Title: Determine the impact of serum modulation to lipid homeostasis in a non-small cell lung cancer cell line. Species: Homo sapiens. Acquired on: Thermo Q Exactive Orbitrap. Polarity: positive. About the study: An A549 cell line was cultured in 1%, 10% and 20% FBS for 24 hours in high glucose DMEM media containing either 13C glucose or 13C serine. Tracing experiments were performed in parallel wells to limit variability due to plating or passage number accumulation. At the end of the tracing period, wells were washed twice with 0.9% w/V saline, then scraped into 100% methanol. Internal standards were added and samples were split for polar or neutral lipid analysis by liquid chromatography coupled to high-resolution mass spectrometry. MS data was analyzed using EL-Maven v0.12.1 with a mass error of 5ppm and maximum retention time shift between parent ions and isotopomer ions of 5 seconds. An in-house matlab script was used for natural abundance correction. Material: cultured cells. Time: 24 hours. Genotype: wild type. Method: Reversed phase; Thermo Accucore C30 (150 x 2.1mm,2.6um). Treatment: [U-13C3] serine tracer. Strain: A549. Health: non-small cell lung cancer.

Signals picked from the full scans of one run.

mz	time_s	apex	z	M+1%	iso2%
305.303	181	5.9e5	-	-	-
279.232	182	1.0e5	-	-	-
297.242	184	1.1e5	-	-	-
313.321	213	1.3e5	-	-	-
312.230	213	7.7e4	-	-	-
315.196	217	9.1e4	-	-	-
371.327	220	3.4e5	-	-	-
268.263	221	2.0e5	1	19	-
329.316	222	9.9e4	-	-	-
399.251	225	3.3e5	-	-	-
528.273	228	9.3e4	-	-	-
468.309	230	1.1e5	-	-	-
301.141	233	8.8e4	-	-	-
496.303	239	1.7e5	-	-	-
269.208	248	9.3e4	-	-	-
258.279	248	8.0e4	-	-	-
494.324	248	2.3e5	1	27	-
264.253	248	2.0e5	1	16	-
247.227	249	2.4e5	-	-	-
526.293	256	8.1e4	-	-	-
339.289	259	8.0e4	-	-	-
544.340	261	1.4e5	1	29	-
522.319	264	4.2e5	1	26	-
307.333	265	2.0e5	-	-	-
289.323	267	3.1e5	-	-	-
282.279	268	9.5e4	-	-	-
502.293	271	3.7e5	-	-	-
503.296	276	9.0e4	-	-	-
572.334	278	2.8e5	1	29	-
554.288	278	1.4e5	-	-	-
488.359	283	2.7e5	-	-	-
360.232	286	2.7e5	-	-	-
332.201	286	1.7e5	-	-	-
330.336	287	8.5e4	-	-	-
353.130	288	1.4e5	1	24	-
548.335	288	1.2e5	-	-	-
337.156	288	8.2e4	-	-	-
389.268	289	1.1e5	-	-	-
532.294	291	9.4e4	-	-	-
445.308	295	1.4e5	-	-	-
410.347	301	8.1e4	-	-	-
309.349	303	2.0e5	1	18	-
322.295	313	7.9e4	-	-	-
311.294	331	9.5e4	-	-	-
402.357	337	9.5e4	-	-	-
530.347	353	1.2e5	-	-	-
485.289	356	1.6e5	-	-	-
498.346	358	1.1e5	-	-	-
600.467	359	8.2e4	1	33	-
502.316	360	2.1e5	-	-	-
556.442	364	8.0e4	-	-	-
525.338	366	1.9e5	-	-	-
518.322	366	9.7e4	-	-	-
512.416	373	8.9e4	-	-	-
306.300	373	8.4e4	-	-	-
480.308	377	1.7e5	1	27	16
523.359	380	2.7e5	-	-	-
468.389	380	9.1e4	-	-	-
424.363	383	1.0e5	-	-	-
360.362	384	5.1e5	1	25	-
363.310	389	9.8e4	-	-	-
551.354	393	3.9e5	-	-	-
380.337	396	1.3e5	-	-	-
336.310	396	2.4e5	-	-	-
319.284	398	1.8e5	-	-	-
297.239	401	8.3e4	-	-	-
292.284	406	2.3e5	-	-	-
275.258	408	2.3e5	-	-	-
367.284	417	1.0e5	-	-	-
509.307	419	9.4e4	1	42	-
508.303	424	3.9e5	-	-	-
753.447	424	9.3e4	-	-	-
504.334	426	1.0e5	-	-	-
480.345	427	1.1e5	-	-	-
482.360	449	3.1e5	-	-	-
602.447	449	8.2e4	-	-	-
517.392	456	8.2e4	-	-	-
438.298	457	1.1e5	-	-	-
510.355	458	8.9e4	-	-	-
330.246	464	4.8e5	1	19	-
358.367	471	1.7e5	-	-	-
474.343	480	9.3e4	-	-	-
312.362	481	8.4e4	-	-	-
473.340	483	4.0e5	-	-	-
356.261	498	1.1e5	-	-	-
419.236	505	1.1e5	-	-	-
308.143	508	9.3e4	-	-	-
430.389	533	2.0e5	-	-	-
353.341	537	1.3e5	-	-	-
270.315	540	4.2e5	-	-	-
271.318	544	8.0e4	-	-	-
607.457	570	8.1e4	-	-	-
584.473	571	8.4e4	-	-	-
546.353	574	1.1e5	-	-	-
282.279	577	8.7e4	-	-	-
676.454	581	1.9e5	-	-	-
540.447	585	8.7e4	-	-	-
496.420	588	8.6e4	-	-	-
550.386	595	1.1e5	-	-	-
482.324	596	8.3e4	1	40	-
452.394	598	8.5e4	-	-	-
408.368	608	9.7e4	-	-	-
364.342	610	9.6e4	-	-	-
311.294	612	1.1e5	-	-	-
303.289	624	9.0e4	-	-	-
320.315	626	1.1e5	-	-	-
680.449	631	1.1e5	-	-	-
532.366	636	8.9e4	1	27	-
628.194	643	2.3e5	1	51	31
228.196	658	9.3e4	-	-	-
244.190	658	8.7e4	-	-	-
431.384	660	1.7e5	1	28	-
408.308	660	1.3e5	1	25	-
508.376	663	1.2e5	-	-	-
473.281	665	1.0e5	-	-	-
678.469	672	1.1e5	-	-	-
510.392	678	1.6e5	-	-	-
466.329	686	1.2e5	-	-	-
544.421	687	4.9e5	-	-	-
340.393	689	3.8e5	-	-	-
545.424	690	8.7e4	-	-	-
341.397	691	8.8e4	-	-	-
358.277	698	3.3e5	1	20	-
298.310	706	1.4e5	1	22	-
501.371	707	3.7e5	1	27	-
408.308	708	1.2e5	1	23	-
431.384	711	1.8e5	-	-	-
244.190	711	1.4e5	-	-	-
228.196	711	1.7e5	-	-	-
523.299	715	4.2e5	-	-	-
524.302	717	1.5e5	-	-	-
540.326	717	1.3e5	-	-	-
297.278	724	1.6e5	-	-	-
379.281	726	9.4e4	-	-	-
339.286	736	1.6e5	1	19	-
412.414	737	1.5e5	1	26	-
395.388	740	3.2e5	1	24	-
678.470	745	2.0e5	1	40	-
295.299	746	1.5e5	-	-	-
393.297	750	1.2e5	1	23	-
284.294	750	1.4e5	-	-	-
379.318	753	9.7e4	1	25	-
298.310	754	1.2e5	-	-	-
447.380	758	8.5e4	1	34	-
629.195	759	3.7e5	1	61	-
442.425	762	9.1e4	-	-	-
310.310	762	8.5e4	-	-	-
455.295	772	1.5e5	-	-	-
415.272	773	4.0e5	1	9	-
826.618	773	2.8e5	-	-	-
821.522	773	1.1e5	1	37	-
438.348	774	2.1e5	-	-	-
547.360	774	1.3e5	1	43	-
631.192	774	9.0e4	-	-	-
465.429	775	1.3e5	1	35	-
454.292	776	6.0e5	-	-	-
827.621	776	1.6e5	-	-	-
482.456	776	1.5e5	-	-	-
1193.819	776	1.0e5	1	96	-
464.373	776	8.7e4	-	-	-
422.326	777	1.2e5	-	-	-
279.158	777	3.8e5	-	-	-
522.204	777	1.3e5	-	-	-
210.084	777	1.2e5	-	-	-
301.140	777	1.0e5	-	-	-
552.402	778	1.5e5	1	33	-
298.310	784	3.0e5	1	21	-
372.318	786	1.1e5	-	-	-
311.294	788	3.1e5	1	20	-
416.373	789	1.1e5	1	25	-
388.342	789	3.0e5	-	-	-
393.297	790	3.3e5	1	22	-
341.305	790	1.2e5	-	-	-
381.297	793	8.0e4	-	-	-
312.326	796	3.6e5	-	-	-
369.351	797	8.2e4	-	-	-
538.145	808	1.7e5	1	42	-
746.520	813	9.8e4	-	-	-
401.341	814	1.1e5	1	30	-
313.321	819	2.4e5	1	21	-
312.326	820	1.6e5	-	-	-
540.498	828	1.1e5	-	-	-
545.453	828	7.8e4	1	33	-
549.416	828	1.1e5	2	55	-
336.326	832	1.3e5	-	-	-
383.330	839	1.1e5	-	-	-
441.333	841	2.8e5	-	-	-
554.515	842	8.5e4	-	-	-
749.543	845	2.0e5	-	-	-
494.360	850	1.2e5	1	31	-
407.349	851	1.1e5	1	26	-
342.336	854	1.4e5	-	-	-
460.414	856	1.6e5	1	33	-
435.419	856	1.1e5	-	-	-
748.548	860	7.7e4	-	-	-
315.336	860	7.9e4	-	-	-
334.307	861	3.6e5	1	21	-
749.543	862	4.4e5	1	40	13
357.383	862	3.6e5	-	-	-
596.222	862	2.7e5	1	44	-
623.644	862	1.5e5	1	38	-
510.487	863	9.8e4	1	41	-
454.461	864	3.1e5	1	26	-
437.435	864	4.0e5	1	30	-
459.417	866	1.0e5	-	-	-
652.491	869	4.3e5	1	39	-
376.297	874	8.8e4	-	-	-
484.472	877	2.1e5	1	32	-
552.196	877	1.4e5	1	39	-
467.446	877	9.0e4	-	-	-
489.428	878	1.6e5	1	33	-
752.523	878	8.9e4	1	48	-
524.503	882	1.9e5	-	-	-
507.477	883	1.4e5	1	32	-
367.318	884	4.6e5	1	16	-
679.510	884	2.6e5	-	-	-
612.163	885	5.2e5	-	-	-
640.412	886	1.6e5	1	50	-
623.386	887	2.7e5	1	38	-
322.077	887	1.8e5	-	-	-
645.367	887	9.2e4	1	48	-
668.443	887	7.9e4	-	-	-
613.163	887	2.4e5	-	-	-
647.511	887	9.2e4	1	39	-
780.229	889	1.4e5	-	-	-
821.354	889	1.2e5	1	34	-
798.278	890	3.3e5	1	31	-
793.323	890	1.8e5	1	30	-
776.296	890	6.1e5	1	27	6
758.286	890	4.5e5	1	33	-
614.160	891	1.5e5	-	-	-
819.338	892	1.6e5	1	40	-
722.533	892	1.4e5	-	-	-
797.265	892	9.8e4	-	-	-
791.307	892	2.7e5	1	33	-
630.331	892	8.0e4	-	-	-
796.262	893	3.0e5	-	-	-
369.336	894	1.0e5	-	-	-
537.489	894	8.3e4	-	-	-
446.399	895	8.6e4	-	-	-
728.522	896	5.1e5	1	42	-
554.515	896	9.9e4	-	-	-
441.297	899	2.7e5	-	-	-
606.449	899	1.5e5	-	-	-
327.252	900	5.0e5	1	19	-
650.475	900	2.2e5	1	36	-
509.324	901	1.6e5	1	36	-
329.157	901	1.5e5	-	-	-
248.058	901	1.4e5	-	-	-
464.373	901	9.1e4	-	-	-
516.426	902	2.1e5	1	32	-
355.368	903	5.9e5	1	20	-
867.517	903	1.8e5	1	62	-
419.315	903	5.9e5	-	-	-
340.348	904	3.0e5	-	-	-
673.527	904	2.0e5	1	39	-
697.657	904	1.2e5	-	-	-
303.304	904	8.2e4	-	-	-
385.273	905	6.2e5	1	22	-
889.499	905	6.2e5	1	52	19
911.480	905	3.2e5	1	56	17
420.318	905	1.6e5	-	-	-
321.315	906	3.2e5	-	-	-
350.341	907	9.8e4	-	-	-
647.422	908	2.4e5	1	42	-
433.331	908	1.5e5	-	-	-
383.399	908	4.5e5	-	-	-
704.522	908	2.5e5	1	51	-
376.297	910	1.4e5	-	-	-
810.527	910	8.7e4	1	55	-
675.676	912	2.9e5	1	48	-
341.156	912	1.1e5	-	-	-
677.494	913	9.6e4	-	-	-
361.326	914	3.6e5	-	-	-
384.402	915	1.1e5	-	-	-
666.506	916	1.6e5	1	38	-
682.459	916	1.6e5	1	47	-
665.432	916	8.9e4	1	55	-
442.301	916	8.7e4	-	-	-
676.490	916	2.2e5	-	-	-
630.331	916	8.4e4	-	-	-
860.543	919	9.0e4	1	51	-
348.201	921	2.6e5	-	-	-
389.251	921	1.1e5	-	-	-
519.242	921	7.9e4	-	-	-
582.544	922	1.4e5	1	34	-
886.559	925	2.3e5	1	55	-
692.522	929	1.6e5	1	45	-
670.241	931	3.2e5	1	56	32
791.307	931	1.9e5	1	37	-
661.527	933	1.1e5	-	-	-
882.570	936	1.3e5	-	-	-
388.357	936	8.7e4	1	36	-
666.427	936	2.4e5	1	40	-
649.401	936	2.1e5	1	40	-
463.378	939	9.5e4	-	-	-
724.506	941	2.1e5	-	-	-
739.506	941	1.1e5	1	38	-
485.360	941	8.6e4	-	-	-
791.307	942	3.3e5	1	29	-
725.509	942	1.2e5	1	40	-
702.433	942	1.0e5	-	-	-
774.280	943	1.6e5	1	30	-
796.263	943	8.7e4	-	-	-
626.215	945	2.3e5	1	44	28
876.290	945	1.3e5	1	30	-
664.491	945	1.0e5	-	-	-
886.559	946	2.9e5	1	56	18
758.285	946	1.1e5	-	-	-
793.323	946	1.1e5	-	-	-
735.564	946	1.4e5	1	37	-
858.278	946	9.3e4	-	-	-
701.430	947	2.5e5	-	-	-
874.273	948	2.2e5	1	32	-
719.568	948	8.1e4	-	-	-
891.301	949	8.9e4	-	-	-
724.548	949	3.1e5	1	43	10
649.401	951	3.4e5	1	38	-
752.522	951	2.4e5	1	52	-
477.466	953	1.3e5	1	36	-
496.508	956	4.4e5	1	32	-
501.463	956	1.1e5	-	-	-
479.482	957	4.2e5	1	31	-
636.496	957	2.5e5	1	35	-
703.509	957	2.4e5	-	-	-
354.372	957	9.2e4	-	-	-
823.296	958	2.2e5	-	-	-
796.263	958	9.6e4	-	-	-
791.307	958	4.4e5	1	35	-
774.280	958	2.1e5	1	38	-
828.252	958	9.8e4	-	-	-
717.553	960	1.9e5	1	40	-
447.346	960	1.3e5	1	30	-
703.409	960	1.2e5	1	36	-
698.454	960	7.9e4	-	-	-
647.422	961	5.0e5	1	51	10
645.272	961	2.5e5	-	-	-
341.100	961	2.3e5	-	-	-
596.327	961	1.9e5	-	-	-
389.250	961	1.4e5	-	-	-
413.120	961	1.3e5	-	-	-
271.115	961	1.3e5	-	-	-
675.507	961	1.2e5	-	-	-
758.285	961	1.1e5	-	-	-
519.242	961	1.1e5	-	-	-
468.389	961	1.0e5	-	-	-
469.328	961	8.1e4	-	-	-
793.322	961	9.3e4	-	-	-
612.556	961	9.3e4	-	-	-
726.485	961	8.0e4	-	-	-
828.555	962	8.6e4	-	-	-
283.069	963	2.6e5	-	-	-
549.524	963	1.1e5	-	-	-
512.504	963	9.3e4	-	-	-
750.564	965	5.3e5	1	39	10
531.474	965	1.9e5	-	-	-
566.552	965	1.9e5	1	40	-
690.506	965	1.5e5	-	-	-
509.492	965	1.2e5	1	37	-
526.519	965	2.6e5	1	39	-
662.511	965	2.3e5	1	41	-
888.574	965	1.0e5	1	53	-
802.519	965	8.3e4	-	-	-
566.456	966	1.2e5	-	-	-
812.543	967	3.1e5	1	47	16
817.498	968	1.3e5	-	-	-
708.544	969	4.4e5	-	-	-
223.096	969	9.5e4	-	-	-
712.526	969	1.4e5	1	48	-
492.440	971	9.8e4	-	-	-
596.560	972	1.0e5	1	34	-
485.339	972	8.3e4	-	-	-
340.357	974	2.8e5	-	-	-
821.533	974	1.2e5	1	50	-
843.514	975	3.3e5	1	53	-
776.579	975	2.6e5	-	-	-
865.496	975	1.7e5	1	47	-
385.273	975	1.6e5	-	-	-
746.520	975	1.1e5	-	-	-
878.569	975	9.5e4	1	59	-
800.519	975	8.8e4	-	-	-
796.262	975	3.1e5	1	31	-
819.338	975	1.4e5	-	-	-
812.236	975	8.9e4	-	-	-
776.296	976	4.1e5	1	34	-
798.278	976	1.8e5	1	39	-
339.289	976	1.7e5	1	22	-
758.285	976	2.4e5	1	28	-
830.553	977	1.2e5	1	56	-
777.583	977	1.1e5	-	-	-
804.610	979	1.4e5	1	56	-
355.284	980	4.3e5	1	17	-
1378.780	980	2.9e5	1	70	47
544.457	980	2.5e5	1	31	-
537.355	980	2.4e5	1	31	-
1356.797	980	1.7e5	1	73	43
327.252	980	1.7e5	-	-	-
716.462	980	1.1e5	-	-	-
758.446	980	9.6e4	-	-	-
711.875	980	1.4e5	2	65	-
